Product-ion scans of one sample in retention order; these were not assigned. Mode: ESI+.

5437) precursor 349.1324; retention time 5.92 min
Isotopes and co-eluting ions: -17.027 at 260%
++++ (> 60 %): [130.0530,142.0410,147.0898,170.0344,171.0842]
+++ (25–60 %): [84.0495,219.9714,252.1046,292.8591]
++ (5–25 %): [65.9093,76.0217,81.0679,85.0769,97.0298,111.0365,114.0300,124.0622,136.0621,137.0705,149.0221,153.0706,156.8071,156.9955,159.0075,162.0201,167.0786,179.0516,191.0503,199.0619,203.0433,210.1209,215.0200,223.1448,227.0116,234.9612,245.0674]

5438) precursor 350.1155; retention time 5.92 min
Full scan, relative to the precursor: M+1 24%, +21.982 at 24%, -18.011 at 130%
++++ (> 60 %): [118.0355,203.0553]
+++ (25–60 %): [76.0229,162.0309]
++ (5–25 %): [43.0064,84.0469,98.9216,100.0233,116.0181,124.0168,126.0566,130.0546,142.0376,144.0192,146.0281,147.0812,153.0045,154.0738,157.0571,170.0289,171.0787,185.0415,187.0639,199.0699,202.7911,203.9836,207.1774,221.9644,231.0974,235.0926,245.0696,253.1075,256.7696,257.0444,261.0458,273.0006]

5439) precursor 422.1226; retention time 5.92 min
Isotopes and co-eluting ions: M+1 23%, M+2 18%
++++ (> 60 %): [422.1221]
++ (5–25 %): [104.0061,141.9991,169.0554,170.0252,179.1156,190.1578,191.0309,248.7908,260.0998,261.0117,266.7946,269.7063,271.0304,272.1769,272.9936,276.0696,276.7963,280.7572,281.7353,283.7652,284.1820,286.9607,307.2527,311.0011,311.6656,312.7285,315.8452,316.0451,317.2405,332.0759,333.9275,360.1533,376.3253,406.2207,409.6751]

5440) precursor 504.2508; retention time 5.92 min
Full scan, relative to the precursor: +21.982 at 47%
++++ (> 60 %): [72.0831,74.0605,171.0824,191.0444,201.1254,242.1610,270.1496,316.1575]
+++ (25–60 %): [57.9227,67.9176,101.8943,133.0641,174.9607,207.0237,214.0053,217.0878,235.1034,257.1301,265.0711,287.1250,294.7766,325.3898,334.1664,338.8740,346.7765,351.8247,357.1007,359.0819,362.4185,371.2201,375.0696,379.1770,415.0403,422.1279,427.2483,437.1967]

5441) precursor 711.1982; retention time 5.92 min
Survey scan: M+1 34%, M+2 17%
++++ (> 60 %): [527.1603,543.1324]
+++ (25–60 %): [375.0777]
++ (5–25 %): [191.0444,207.0156,359.1139,381.0840,565.1212]
+ (≤ 5 %): [71.9603,95.1260,106.0296,117.9027,145.8668,169.1065,277.0115,299.3644,340.3372,382.1987,397.0783,402.6567,433.0340,477.5119,500.9765,504.2122,504.3132,506.1422,538.5078,538.6676,559.0870,563.1784,564.1627,572.1252,596.5807,621.9231,637.0104,649.1095]

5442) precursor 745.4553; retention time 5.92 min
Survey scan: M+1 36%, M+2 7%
++++ (> 60 %): [745.4536]

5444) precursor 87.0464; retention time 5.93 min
++++ (> 60 %): [42.0342,43.0175,45.0344]
+++ (25–60 %): [70.0302,83.1192]
++ (5–25 %): [40.0286,41.0388,44.0188,45.9786,47.0376,47.9091,49.0451,50.9380,51.8973,52.0554,52.9986,55.0009,55.9325,58.9691,59.9542,61.0331,63.0555,65.0088,66.0852,66.9137,67.9999,69.0177,69.8785,71.0630,71.9305,72.0676,73.1033,73.9638,74.9764,75.9764,76.9287]

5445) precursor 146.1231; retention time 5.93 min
++++ (> 60 %): [43.0194,45.0353,87.0468]
+++ (25–60 %): [60.0827]
++ (5–25 %): [58.0661]
+ (≤ 5 %): [41.0397,44.0505,59.0739,69.0352,146.1215]

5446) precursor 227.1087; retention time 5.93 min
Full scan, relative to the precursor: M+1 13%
++++ (> 60 %): [87.0468]
++ (5–25 %): [45.0334,60.0816]
+ (≤ 5 %): [43.0184,44.0505,58.0661,59.0760,83.0616,84.0830,96.0852,110.0775,124.0904,125.0095,146.1232]

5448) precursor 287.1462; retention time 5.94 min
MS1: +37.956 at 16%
++++ (> 60 %): [70.0656]
++ (5–25 %): [71.0738,95.0549,115.0545,124.0155,125.0144,127.1020,134.0111,138.9512,155.0892,165.9925,192.1711,203.1058,228.8749]
+ (≤ 5 %): [183.0285,185.0361,186.0238,188.0284,190.0883,195.0810,197.9455,200.1205,200.8369,201.0939,207.8357,209.0145,210.1702,212.0856,213.0404,215.8496,216.2070,219.0327,219.2241,220.9818,223.0444,226.0939]

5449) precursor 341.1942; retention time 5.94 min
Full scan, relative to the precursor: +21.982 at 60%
++++ (> 60 %): [70.0656,155.0875]
+++ (25–60 %): [116.0713,226.1256]
++ (5–25 %): [55.0177,73.0470,76.9104,90.0395,100.0263,127.0909,136.0639,144.0228,157.0486,180.1104,181.1019,187.1161,190.0767,191.0836,198.1334,208.1154,208.9780,209.0979,213.1389,227.1030,237.9677,238.7835,240.9994,247.2773,254.0479,255.1602,255.8656,275.0367,309.9863,322.3857,323.1936,334.3160]

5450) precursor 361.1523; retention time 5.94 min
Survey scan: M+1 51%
++++ (> 60 %): [193.0078,315.1419,344.1310]
+++ (25–60 %): [70.0656,116.0743,203.0757,252.1073,300.1240]
++ (5–25 %): [81.9957,115.9199,128.8349,148.8851,155.1225,165.0685,177.0267,181.0735,182.0848,187.1123,189.0551,192.0270,207.0119,209.1080,213.0261,215.0760,226.1066,228.1080,235.0736,236.7443,238.0956,242.0871,254.1286,257.0967,267.0292,269.1416,271.0957,273.1334]

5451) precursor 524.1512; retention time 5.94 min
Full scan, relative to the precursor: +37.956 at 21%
++++ (> 60 %): [191.0545,359.1092,521.1445]
+++ (25–60 %): [206.0566,207.0160,353.0971,357.0562,375.0702,522.1459,524.1581]
++ (5–25 %): [43.0535,131.1003,192.0562,198.8779,212.0733,216.0603,217.1337,284.1281,286.0858,355.0911,356.0186,360.1166,361.1334,373.1918,378.0647,381.0820,382.0922,391.0114,391.1364,391.2532,441.8084,457.2005,486.0543,489.2788,490.8250,505.1286]

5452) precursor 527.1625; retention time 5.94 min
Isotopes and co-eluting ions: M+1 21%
++++ (> 60 %): [191.0487,359.1065]
++ (5–25 %): [381.0902,527.1677]
+ (≤ 5 %): [341.0979,360.1139,521.1412]

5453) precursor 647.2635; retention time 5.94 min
++++ (> 60 %): [359.1092,647.2643]
+++ (25–60 %): [191.0448]
++ (5–25 %): [76.8808,77.0583,87.0194,93.0474,164.9007,249.8453,323.6739,335.3060,349.0551,354.0193,355.2076,371.7923,381.0930,389.7590,430.4767,430.9083,432.1812,441.6962,463.2605,472.9601,483.2141,493.0849,499.4906,501.0623,501.1850,502.0348,512.9191,521.1476,527.1805,528.1749,530.7166,537.7231,543.1464]

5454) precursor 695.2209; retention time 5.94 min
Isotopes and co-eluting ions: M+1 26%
++++ (> 60 %): [527.1644]
+++ (25–60 %): [695.2208]
++ (5–25 %): [359.1065,549.1436]
+ (≤ 5 %): [177.0267,191.0506,381.0847,528.1716,546.1310,647.2822]

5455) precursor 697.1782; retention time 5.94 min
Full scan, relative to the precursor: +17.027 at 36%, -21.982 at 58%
++++ (> 60 %): [527.1677]
+++ (25–60 %): [359.1039,513.1610,529.1184,543.1432]
++ (5–25 %): [133.0643,136.1541,155.0507,180.2103,191.0526,207.0200,247.0254,269.9307,333.8023,345.0754,361.0720,368.1052,370.7037,375.0865,381.0902,452.6862,453.6525,504.0016,507.2471,511.3352,512.0537,518.7634,528.1716,530.5515,537.1171,538.1305,549.1535,559.1046,689.2050,695.2208,695.3691]

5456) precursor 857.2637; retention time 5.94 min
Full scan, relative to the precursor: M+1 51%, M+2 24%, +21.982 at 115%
++++ (> 60 %): [689.2050,711.1860,857.2626]
+++ (25–60 %): [521.1412]
++ (5–25 %): [184.8469,207.0281,232.9152,258.0824,262.8727,278.2319,279.9929,302.2264,330.4062,366.6587,367.7656,376.8060,381.0875,396.2897,414.3971,490.9464,513.1228,527.1870,529.1443,543.1530,548.2153,551.0521,558.7325,559.1179,568.8869,596.1047,622.5902,654.3128,661.1031,673.2418,675.6215,697.3792]

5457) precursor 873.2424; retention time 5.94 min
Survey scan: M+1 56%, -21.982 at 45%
++++ (> 60 %): [689.2160,727.1620,857.2626]
+++ (25–60 %): [419.2087,527.1677,705.1872,711.1711,857.4149]
++ (5–25 %): [87.9066,100.0094,162.8174,188.1884,203.1498,206.9877,249.7742,260.1297,267.8543,288.0645,312.6743,356.1909,371.9792,387.3987,403.3910,425.0703,455.2613,468.2437,521.1445,528.1652,536.1501,559.1013,566.4927,655.3378,656.5687,697.1750,728.1704,730.3336]

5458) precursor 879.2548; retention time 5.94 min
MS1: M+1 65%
++++ (> 60 %): [879.2556]
+++ (25–60 %): [527.1677,543.1399,711.2048,733.1773]
++ (5–25 %): [142.1836,191.0467,207.0220,359.0985,375.0757,513.2756,565.1489,695.2134,732.9908,873.2442]
+ (≤ 5 %): [50.9040,53.0601,200.1603,202.2534,226.1362,268.9249,282.8810,436.4279,440.7781,504.9012,513.1515,537.0845,541.4577,549.1568,559.1079,696.2402,727.1771,745.1671,774.2645,806.1441,806.6270]

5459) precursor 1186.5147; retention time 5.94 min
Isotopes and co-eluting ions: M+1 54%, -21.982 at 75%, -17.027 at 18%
++++ (> 60 %): [1186.5156]
++ (5–25 %): [108.8719,219.7988,306.0842,371.7977,446.2535,455.8402,527.1870,543.1464,596.6401,605.0076,610.1934,620.7996,690.9475,695.2394,711.1673,733.1659,742.4995,750.4207,781.5630,825.4635,827.1844,832.3582,836.7592,845.4774,850.2776,857.4107,864.2761,879.2598,879.3848,882.8472,923.5561,990.7164,994.3514,1018.2870,1182.8635]

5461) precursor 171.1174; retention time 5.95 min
++++ (> 60 %): [125.0946]
+++ (25–60 %): [83.0643,84.0651,96.0702,97.0770]
++ (5–25 %): [56.0524,68.0510,81.0453,82.0517,85.0770,98.0877,109.0802,110.0806,124.0922,171.1213]
+ (≤ 5 %): [41.0379,42.0360,43.0185,44.0496,46.0664,54.0153,57.0490,58.0694,65.0406,66.0384,67.0450,69.0564,70.0679,72.0475,87.0470,95.0700,99.0714,108.0713,111.0752,126.0837,127.1051]

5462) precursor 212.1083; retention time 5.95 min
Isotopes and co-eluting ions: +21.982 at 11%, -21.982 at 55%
++++ (> 60 %): [45.0335,84.0651,88.0424,97.0798,110.0806,124.0891,125.0899,167.0861]
+++ (25–60 %): [69.0564,89.0607,96.0716,97.9972,112.8403,121.9799,126.0805,138.1605,139.0374,140.8962,141.8386,142.0462,143.0211,143.1589,144.0633,145.0416,146.9060,149.0292,151.0312,153.0274,155.0175,155.1785,157.1261,158.0205,166.1102,169.1068,204.0863,212.1102]

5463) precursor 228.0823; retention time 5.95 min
++++ (> 60 %): [78.0795,80.0514,84.0870,107.9121,113.0404,118.1381,123.0517,152.1108,153.0465,153.1874,153.9694,154.1229,158.0329,160.9221,163.8754,164.0049,164.8213,165.0667,165.8404,167.0898,168.0139,170.0493,171.8943,173.0718,174.1755,183.9042,186.0564,193.9305,196.1464,199.2408,203.2440,205.7823,207.0948,207.8418,208.0647,209.1995]

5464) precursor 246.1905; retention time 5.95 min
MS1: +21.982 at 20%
++++ (> 60 %): [84.0818]
+++ (25–60 %): [70.0656,72.0832,130.0901,147.1139]
++ (5–25 %): [41.0199,43.0185,55.0552,67.0427,68.9688,81.0377,85.0407,88.0411,90.0542,98.1002,99.0532,100.0417,103.0054,124.0045,126.0773,129.1078,132.0369,136.0689,137.8583,153.0726,168.0831,175.8041,175.9905,183.0837,185.8341,186.0315,186.9393,210.9676,217.2559,220.1969,228.1101]

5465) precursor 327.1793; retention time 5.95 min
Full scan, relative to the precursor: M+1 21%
++++ (> 60 %): [70.0679,98.9889]
+++ (25–60 %): [116.0743]
++ (5–25 %): [44.9053,51.0475,66.0236,69.9174,84.0831,85.0291,109.0054,121.0288,127.0909,128.9194,130.0917,150.0759,151.0381,155.0857,167.0389,172.9517,173.0977,178.0491,187.9957,196.0558,197.0508,207.0119,212.1163,214.0755,230.1268,232.0816,233.0354,240.1035,243.0480,266.7468,274.0959,276.1168,279.2808]

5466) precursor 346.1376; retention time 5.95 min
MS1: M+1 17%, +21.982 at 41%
++++ (> 60 %): [56.0514,98.9833,168.0813,200.0470,214.0858]
+++ (25–60 %): [70.0703,84.0470,197.0567,269.1301]
++ (5–25 %): [47.9588,72.0821,73.0830,80.9808,120.9747,127.0909,138.8170,153.0778,155.0612,171.8887,177.0323,181.0490,182.9924,183.8032,191.0526,192.0445,207.8904,217.2601,232.1502,233.1534,252.9850,283.7444,286.1357,309.0814,315.2516,328.0959,332.7734]

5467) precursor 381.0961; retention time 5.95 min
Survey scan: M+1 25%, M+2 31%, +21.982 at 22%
++++ (> 60 %): [180.0198,182.0412,196.0145,264.0818,276.0911]
+++ (25–60 %): [132.0692,142.0546,147.1156,149.0224,151.8111,152.0779,156.0831,159.8987,163.0740,164.0284,165.9943,167.8682,168.0121,169.0063,170.0292,191.0467,193.0098,196.9818,198.9849,208.1134,210.0419,212.0038,214.0139,214.7773,218.0936,234.0921,235.0671,237.0948,247.0431,248.0912,249.0817]

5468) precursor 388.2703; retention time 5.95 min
++++ (> 60 %): [129.0567]
+++ (25–60 %): [101.0606,111.0470]
++ (5–25 %): [65.9220,67.0484,70.0573,71.0975,81.0465,84.0844,113.1331,116.0773,120.0459,128.1180,133.0903,137.0641,147.0798,154.1962,155.1225,162.1725,163.0722,177.0361,185.1259,197.1732,198.9929,204.1145,208.1519,212.1061,216.1946,216.9640,224.1813,226.1172,228.2184,242.2052,263.1531,280.0352,295.2261]

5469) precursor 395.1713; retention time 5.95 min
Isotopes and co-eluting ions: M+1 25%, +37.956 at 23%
++++ (> 60 %): [120.0475]
++ (5–25 %): [55.9935,72.0272,84.0432,92.0496,93.8707,101.0592,118.0647,129.1126,146.9622,168.0649,192.9825,196.0637,206.0445,213.0897,213.8638,231.0850,234.0770,241.0888,247.8699,248.8067,250.1942,252.0939,254.2025,258.1140,258.9840,261.2075,283.1127,287.1350,288.0192,297.9053,303.1213,303.9611,347.6544,363.3696,380.1552]

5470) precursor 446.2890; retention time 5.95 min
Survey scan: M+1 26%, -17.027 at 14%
++++ (> 60 %): [446.2891]
++ (5–25 %): [120.0721,152.0623,211.1268,219.1430,228.1505,278.0960,298.1649,315.1768,333.1992,342.0381,368.2859,429.2500]
+ (≤ 5 %): [44.0422,49.0452,60.0556,103.0368,130.0548,195.0712,199.2189,201.1278,207.1050,208.9739,219.0036,220.1969,244.1250,246.1581,247.1756,248.0182,283.7065,296.8220,299.1315,331.0784,332.1687,336.9060,337.0092]

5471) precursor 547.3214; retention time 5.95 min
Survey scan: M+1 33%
++++ (> 60 %): [547.3206]
+ (≤ 5 %): [70.0667,112.0891,127.0893,155.0857,191.0448,237.1402,240.1405,269.1739,294.1694,311.1950,337.2183,347.1985,354.2388,365.2043,376.2197,378.0893,382.2433,393.2405,400.2498,433.2336,446.2861,473.2749,484.2929,488.2690,490.3021,512.3018,521.1605,529.3188,530.2893,545.6451]

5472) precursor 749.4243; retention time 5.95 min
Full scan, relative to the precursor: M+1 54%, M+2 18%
++++ (> 60 %): [547.3173,749.4239]
++ (5–25 %): [294.1670,527.1580]
+ (≤ 5 %): [49.0354,120.1522,131.0440,144.9824,155.0735,191.0176,207.0220,226.0876,304.2675,306.3105,310.7935,311.1999,332.3480,359.0852,365.2043,376.2169,377.0406,382.2296,383.4230,419.2605,514.2249,521.1509,522.3579,529.5291,530.2990,532.2134,542.6749,545.2972,549.1469,550.0200,557.4476,586.4202]

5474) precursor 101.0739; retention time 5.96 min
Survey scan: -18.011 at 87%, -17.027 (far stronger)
++++ (> 60 %): [56.0524]
++ (5–25 %): [41.0415,84.0521]
+ (≤ 5 %): [40.0215,43.0120,47.0261,50.0542,51.9348,55.0239,56.9673,57.9848,58.9638,59.9206,61.8969,65.0304,66.9196,67.9038,71.0678,71.9627,72.0748,73.9372,79.0610,80.1129,83.0617,88.0621,88.8856,90.8963,96.9676,97.8622,98.9063]

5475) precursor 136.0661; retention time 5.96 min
++++ (> 60 %): [119.0378]
+++ (25–60 %): [136.0655]
++ (5–25 %): [65.0157,67.0334,91.0571,92.0266,94.0423,109.0097]
+ (≤ 5 %): [44.9562,47.0155,47.9928,50.9140,52.9240,55.0333,56.0535,56.9800,57.9046,62.9774,64.0661,64.9035,66.0064,68.0533,69.0376,69.8962,70.9553,71.0595,74.0267,76.0279,77.0422,79.8829,80.0249,84.0431,87.9013,94.8960,99.0238,121.8386]

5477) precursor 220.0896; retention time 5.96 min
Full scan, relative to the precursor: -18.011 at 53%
++++ (> 60 %): [84.0470]
++ (5–25 %): [56.0503]
+ (≤ 5 %): [130.0563]

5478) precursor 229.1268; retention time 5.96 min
++++ (> 60 %): [70.0655]
++ (5–25 %): [60.0838,102.0661,130.0547,142.0914]
+ (≤ 5 %): [45.0344,68.0544,83.0629,84.0315,98.0639,123.0376,124.0811,132.0771,141.0062,142.9520,144.0025,144.1476,146.1760,146.9263,148.0477,148.8507,149.0274,151.0362,151.9998,153.1003,153.9693,154.1611,154.9229,155.0768,155.8724,156.8073,158.0168,159.0662,166.0394,167.1060,174.9515]

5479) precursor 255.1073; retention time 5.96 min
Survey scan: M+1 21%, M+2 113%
++++ (> 60 %): [123.0563]
++ (5–25 %): [106.0326]
+ (≤ 5 %): [43.0194,45.0344,47.0213,55.0208,57.0363,59.0502,61.0276,69.0353,71.0133,73.0289,78.0372,80.0563,85.0303,86.0598,87.0299,97.0312,99.0573,103.0210,104.0678,110.0731,115.0394,122.0854,124.0483,125.0426,159.1849,167.0260,169.9447,178.9935,203.7651,206.7773,211.1266,237.1487]

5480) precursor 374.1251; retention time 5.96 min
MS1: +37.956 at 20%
++++ (> 60 %): [123.0610,182.0430,228.0442]
+++ (25–60 %): [70.0679,84.0457,130.0483,145.0703,184.0451,191.8711]
++ (5–25 %): [76.0414,86.0937,96.9523,102.0548,109.1389,116.0242,122.1149,125.0065,126.0583,146.0503,153.0464,153.8123,154.8319,168.9733,169.9997,182.8459,183.7859,197.0546,199.0800,207.1250,210.0498,218.0540,269.9767,295.0714,308.3527,313.1017,339.2417]

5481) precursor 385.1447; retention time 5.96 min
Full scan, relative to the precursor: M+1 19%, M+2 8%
++++ (> 60 %): [134.0322,136.0638]
++ (5–25 %): [88.0225]
+ (≤ 5 %): [60.0577,97.0285,114.0587,115.0861,116.0772,175.1207,191.0466,211.1266,230.9780,250.0784,255.1577,288.1788]

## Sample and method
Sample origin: Homo sapiens
MS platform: ABI Sciex 6600 TripleTOF
Study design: Untargeted metabolomics of MCF-7 breast cancer cells comparing control cells with YEATS4 knockdown cells. The study tests how this histone crotonylation reader affects fatty acid metabolism. Pooled QC samples were also run.
Strain: MCF-7
Genotype: YEATS5 knockdown
Material: breast cancer cells
This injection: chromatography: Reversed phase; ACQUITY UPLC BEH Amide (100 x 2.1mm,1.7um); sample source: MCF-7 cell
Title: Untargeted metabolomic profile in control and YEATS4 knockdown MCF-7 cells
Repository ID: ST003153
